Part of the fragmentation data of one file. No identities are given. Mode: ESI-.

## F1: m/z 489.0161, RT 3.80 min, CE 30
153.056 6
203.002 2
233.013 100

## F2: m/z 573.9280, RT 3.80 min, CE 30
96.959 17
168.889 32
183.858 5
247.838 11
248.846 100
249.833 2
249.846 3
266.857 3
270.891 5
330.841 3
378.799 2
474.953 2

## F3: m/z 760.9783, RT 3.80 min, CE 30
96.958 26
216.908 100

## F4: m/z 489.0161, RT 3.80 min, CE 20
233.013 100
489.014 4

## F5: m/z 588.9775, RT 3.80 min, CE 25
150.056 3
223.988 3
230.013 95
231.016 6
232.008 1
285.971 14
357.040 2
357.955 5
358.044 4
359.050 2
365.928 3
419.024 100
437.998 4
498.980 60
506.101 1
507.106 3
508.103 2
509.101 35

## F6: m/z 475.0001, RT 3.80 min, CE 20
218.997 100
233.013 45
474.999 7

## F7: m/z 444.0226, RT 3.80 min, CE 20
59.013 1
85.028 2
95.013 2
96.959 53
103.003 1
113.023 24
148.039 2
175.024 13
182.027 3
247.838 26
248.848 2
267.989 1
324.072 88
325.075 11
345.806 19
346.814 5
358.060 2
444.021 100

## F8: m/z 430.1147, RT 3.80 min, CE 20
96.959 100
295.967 1
330.841 3
331.841 1
332.145 2
332.837 7
349.801 1

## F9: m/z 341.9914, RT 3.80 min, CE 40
59.014 2
71.013 1
79.957 5
85.029 2
100.004 2
124.040 7
132.045 3
134.025 10
147.032 2
148.040 2
149.048 77
150.056 100
166.051 7
183.114 2
188.033 4
223.988 1
230.013 29
251.995 18

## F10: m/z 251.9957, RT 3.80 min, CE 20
132.045 3
134.025 1
145.953 1
147.033 1
148.040 2
149.048 59
150.056 1
170.022 1
188.033 6
205.991 1
208.007 1
234.008 1
251.995 100

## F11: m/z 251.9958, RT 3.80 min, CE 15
132.045 1
149.048 12
188.033 2
208.007 1
234.009 1
251.995 100

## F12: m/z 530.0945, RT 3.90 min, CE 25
96.959 100
128.034 5
257.077 4
285.072 3
355.078 2
414.115 27
415.118 4
432.125 17
433.130 3

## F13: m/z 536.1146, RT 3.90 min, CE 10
230.013 4
283.069 1
383.121 2
415.093 6
536.113 100

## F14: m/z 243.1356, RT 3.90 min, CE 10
130.051 2
143.119 1
164.035 1
171.114 1
174.956 9
175.061 1
181.135 3
183.030 1
197.043 1
243.135 100

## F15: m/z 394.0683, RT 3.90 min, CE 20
96.959 100
274.824 2

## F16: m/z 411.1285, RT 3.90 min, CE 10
152.035 1
216.981 1
234.992 1
394.101 12
411.127 100

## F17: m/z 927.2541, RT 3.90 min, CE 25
96.958 45
155.044 3
179.054 9
216.908 4
238.082 9
256.092 38
257.096 3
290.086 5
461.140 50
462.143 6
520.176 8
538.188 100
539.190 14
572.182 9
672.247 4
811.272 2
829.283 17
830.286 4

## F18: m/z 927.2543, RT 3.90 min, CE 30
87.006 6
89.022 8
96.958 67
155.044 14
179.054 14
216.907 6
221.065 8
238.081 49
256.092 100
290.086 19
304.103 5
364.123 10
461.140 75
462.143 10
520.178 7
538.188 72
539.191 11
572.182 16

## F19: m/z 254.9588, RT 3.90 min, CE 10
152.011 1
210.968 2
218.104 1
219.107 1
254.958 100

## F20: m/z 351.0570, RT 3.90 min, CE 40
151.026 100
283.069 3

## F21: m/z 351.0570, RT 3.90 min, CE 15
151.026 4
283.069 100
305.051 6
351.057 4

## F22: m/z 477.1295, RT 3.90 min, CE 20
96.959 100
255.936 2
301.948 2
312.958 4
324.976 2
345.938 2
356.948 9
397.769 4
432.970 1

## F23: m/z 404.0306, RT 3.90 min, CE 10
216.981 1
227.997 30
230.013 1
313.965 1
324.073 2
357.992 2
386.121 1
404.029 100

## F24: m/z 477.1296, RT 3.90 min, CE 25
96.959 100
193.034 1
255.937 3
301.948 2
312.958 4
324.975 1
345.938 1
356.948 4
397.769 6

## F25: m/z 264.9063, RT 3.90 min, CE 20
87.027 1
96.960 1
117.038 4
127.870 2
135.048 13
136.040 2
136.052 2
137.036 5
183.030 2
183.066 5
184.070 2
185.045 1
220.916 100
221.093 2
221.917 2
264.906 16

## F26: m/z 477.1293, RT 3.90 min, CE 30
79.956 1
96.959 100
98.023 1
183.951 2
193.034 2
254.981 1
255.936 4
266.970 1
301.948 2
312.958 5
324.975 1
356.948 2
397.769 9

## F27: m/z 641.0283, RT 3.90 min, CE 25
96.958 100
194.926 71
216.908 30
247.837 5
248.846 5
270.828 1
272.828 22
346.813 4
370.795 7
422.715 3
424.049 2
462.707 3
462.914 7
542.664 3
542.875 1

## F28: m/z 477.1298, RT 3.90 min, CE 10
96.960 100
324.975 1
356.948 4
432.971 3
458.950 1
477.128 22

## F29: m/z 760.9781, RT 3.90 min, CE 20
96.958 6
194.926 1
216.908 100
314.876 2
392.777 3

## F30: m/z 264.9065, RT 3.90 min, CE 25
87.027 3
93.046 3
117.038 6
127.870 7
135.048 10
136.040 3
136.052 1
137.036 10
177.103 2
183.030 3
183.066 6
184.070 2
185.045 2
185.071 1
220.916 100
221.093 2
221.917 2
264.906 4

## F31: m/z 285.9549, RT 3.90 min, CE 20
77.965 1
136.923 2
156.066 1
163.051 1
169.008 1
188.002 3
206.981 1
217.985 2
221.971 1
241.968 1
247.981 2
267.960 1
285.954 100

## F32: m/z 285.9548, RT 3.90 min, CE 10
217.985 2
221.971 1
241.967 1
285.954 100

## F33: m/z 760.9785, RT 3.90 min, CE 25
96.958 11
216.908 100

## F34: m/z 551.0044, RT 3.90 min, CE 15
230.013 100
231.015 4
251.995 11
295.984 12
297.982 6
298.001 6
319.909 2
391.016 27
391.090 5
470.972 31
483.015 92
504.996 4

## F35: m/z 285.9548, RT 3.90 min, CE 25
77.965 6
120.057 2
136.051 2
136.923 3
138.002 1
138.028 1
163.051 2
169.008 3
184.019 1
188.002 2
200.013 1
206.981 4
217.985 2
241.968 1
242.042 2
247.981 5
249.976 1
285.954 100

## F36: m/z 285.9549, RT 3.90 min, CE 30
77.965 21
79.961 2
120.057 6
136.052 7
136.923 6
138.002 4
138.028 3
163.051 3
169.008 10
182.987 2
184.019 3
188.002 2
198.052 2
200.014 2
206.981 13
242.042 4
247.981 8
285.954 100

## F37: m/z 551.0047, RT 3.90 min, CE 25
150.056 1
230.013 100
231.016 2
232.009 2
251.995 6
274.003 1
295.985 9
296.988 2
297.979 5
391.016 18
391.090 1
483.016 5

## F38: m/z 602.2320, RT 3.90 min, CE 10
96.959 3
216.908 2
503.703 10
504.711 23
556.224 100
557.228 18
602.228 2

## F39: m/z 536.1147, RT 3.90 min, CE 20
216.981 3
230.013 31
239.067 4
251.995 2
283.069 17
295.985 2
365.111 4
383.121 44
397.083 5
399.098 2
415.093 100
417.109 16
449.081 2
536.113 52

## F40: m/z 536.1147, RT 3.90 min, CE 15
216.981 2
230.013 17
251.995 2
283.069 9
295.985 1
383.121 16
415.093 42
417.109 5
449.081 1
498.981 1
499.983 1
536.113 100

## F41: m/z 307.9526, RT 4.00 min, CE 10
96.960 6
188.002 100
189.006 5
307.952 79

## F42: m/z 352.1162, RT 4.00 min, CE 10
317.078 17
334.105 100
335.108 1
352.115 95

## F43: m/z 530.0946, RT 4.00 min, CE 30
79.956 1
96.959 100
128.034 10
146.045 2
196.060 1
239.066 2
257.077 7
285.072 4
355.078 4
414.115 16
415.118 3
432.125 4

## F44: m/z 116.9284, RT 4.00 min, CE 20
59.013 1
71.050 2
73.029 2
99.925 10
116.928 100

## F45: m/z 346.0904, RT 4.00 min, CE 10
113.024 1
216.981 2
261.948 1
266.982 1
278.048 1
289.068 4
300.934 5
301.056 1
310.906 1
346.090 100

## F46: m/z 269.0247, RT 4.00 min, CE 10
209.057 3
269.024 100

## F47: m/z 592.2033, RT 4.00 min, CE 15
202.072 1
216.981 8
234.002 5
277.083 2
295.094 3
295.985 4
353.146 2
374.097 1
392.156 1
556.225 78
592.202 100

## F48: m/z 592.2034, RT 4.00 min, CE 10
202.072 1
216.981 4
234.002 2
295.094 2
295.985 2
454.054 1
556.225 11
592.202 100

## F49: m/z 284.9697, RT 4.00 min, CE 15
85.029 1
109.029 3
113.024 7
137.024 3
175.025 2
216.981 100
238.963 5

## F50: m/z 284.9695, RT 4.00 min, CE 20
85.029 2
95.013 1
96.960 2
109.029 5
113.024 7
137.024 15
172.991 3
175.025 2
216.981 100
238.963 5

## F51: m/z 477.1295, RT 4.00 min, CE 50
79.956 3
96.959 100
98.024 2
98.954 1
113.023 1
119.878 2
183.952 6
194.985 2
203.941 2
243.843 2
258.848 1
315.796 3
333.807 3
397.769 6

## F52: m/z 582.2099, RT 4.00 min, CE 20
96.959 100
98.954 2
384.760 3
386.759 8
484.241 3
484.724 2

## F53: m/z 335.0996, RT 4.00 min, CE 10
124.955 1
198.936 1
251.919 1
254.983 1
256.021 1
267.016 1
268.943 1
271.057 1
288.992 1
291.066 1
298.953 1
317.969 1
335.099 100

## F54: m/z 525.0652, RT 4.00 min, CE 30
96.959 100
194.926 30
216.908 4
253.046 1
317.942 2
339.908 1
404.974 4
445.047 1

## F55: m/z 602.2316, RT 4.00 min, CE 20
96.959 11
112.039 2
202.071 9
216.908 5
307.951 2
353.144 18
384.760 5
392.155 8
412.759 3
482.151 3
503.702 8
504.709 33
556.224 100
557.227 20

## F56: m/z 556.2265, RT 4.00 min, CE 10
202.072 1
353.146 2
392.156 1
556.225 100

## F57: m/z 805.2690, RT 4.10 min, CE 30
59.013 3
83.013 16
96.959 10
128.034 75
142.050 38
146.045 22
195.113 5
202.071 6
213.124 12
241.001 5
298.177 20
342.166 100
343.169 3
483.183 7
578.256 4
596.267 39
725.309 36
726.312 5

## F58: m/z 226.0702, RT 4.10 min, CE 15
115.088 2
116.072 1
158.082 100
180.912 1
201.008 1
208.109 1
226.070 6

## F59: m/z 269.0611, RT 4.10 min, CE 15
182.028 100
269.061 1

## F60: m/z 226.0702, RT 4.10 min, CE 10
158.082 100
180.913 2
226.070 36

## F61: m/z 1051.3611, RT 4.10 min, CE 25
59.011 1
83.011 6
87.006 2
96.957 1
112.037 1
119.032 1
142.048 14
170.043 1
202.070 2
290.086 7
306.117 3
469.166 100
470.169 11
493.165 3
495.181 1
539.172 1
716.270 1
760.261 5

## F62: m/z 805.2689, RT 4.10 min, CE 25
83.012 5
96.959 16
128.034 22
142.050 16
146.044 7
202.070 5
216.908 5
241.001 8
298.176 4
342.166 46
343.168 2
483.182 4
578.255 4
596.266 25
597.269 2
725.309 100
726.312 16
805.265 4

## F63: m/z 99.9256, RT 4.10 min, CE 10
98.956 100
99.926 8

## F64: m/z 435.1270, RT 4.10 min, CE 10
389.120 100
390.124 2
399.091 2
435.126 2

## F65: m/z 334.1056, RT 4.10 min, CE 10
296.100 5
317.078 36
334.105 100

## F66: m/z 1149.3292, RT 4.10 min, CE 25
83.011 3
87.006 2
96.958 21
142.048 8
202.069 1
290.086 5
306.117 2
333.128 1
469.165 100
470.169 12
493.166 3
716.272 2
760.261 9
761.265 2

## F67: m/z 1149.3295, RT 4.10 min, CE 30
55.016 2
59.011 3
83.011 16
86.022 2
87.006 6
96.957 24
113.022 2
119.032 3
142.048 32
170.043 3
202.069 3
290.086 11
306.117 8
469.165 100
470.169 10
493.165 3
495.181 2
716.271 2

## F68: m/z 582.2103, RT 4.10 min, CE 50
79.956 3
83.012 2
96.959 100
142.049 1
199.107 2
243.843 2
304.803 11
305.803 3
306.802 14
322.814 4
324.810 2
384.759 4
385.775 2
386.759 8

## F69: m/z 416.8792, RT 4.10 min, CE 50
79.956 2
96.959 93
110.023 2
127.050 3
128.034 3
152.917 32
168.888 1
218.885 7
220.880 6
232.874 100
238.954 15
250.884 21
273.816 3
274.824 4
274.921 7
318.910 21
337.779 3

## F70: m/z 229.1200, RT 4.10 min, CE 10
187.109 6
229.119 100

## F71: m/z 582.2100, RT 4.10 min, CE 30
79.956 2
96.959 100
199.107 2
384.760 9
385.758 3
386.758 18

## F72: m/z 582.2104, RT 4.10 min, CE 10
96.959 97
98.955 3
216.908 2
386.760 3
482.729 5
483.727 7
484.241 5
484.725 33
485.025 1
582.208 100

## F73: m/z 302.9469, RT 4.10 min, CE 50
96.959 100
103.039 3
110.024 4
182.996 1

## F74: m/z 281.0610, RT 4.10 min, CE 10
237.963 1
281.060 100

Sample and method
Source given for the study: Homo sapiens
Dataset: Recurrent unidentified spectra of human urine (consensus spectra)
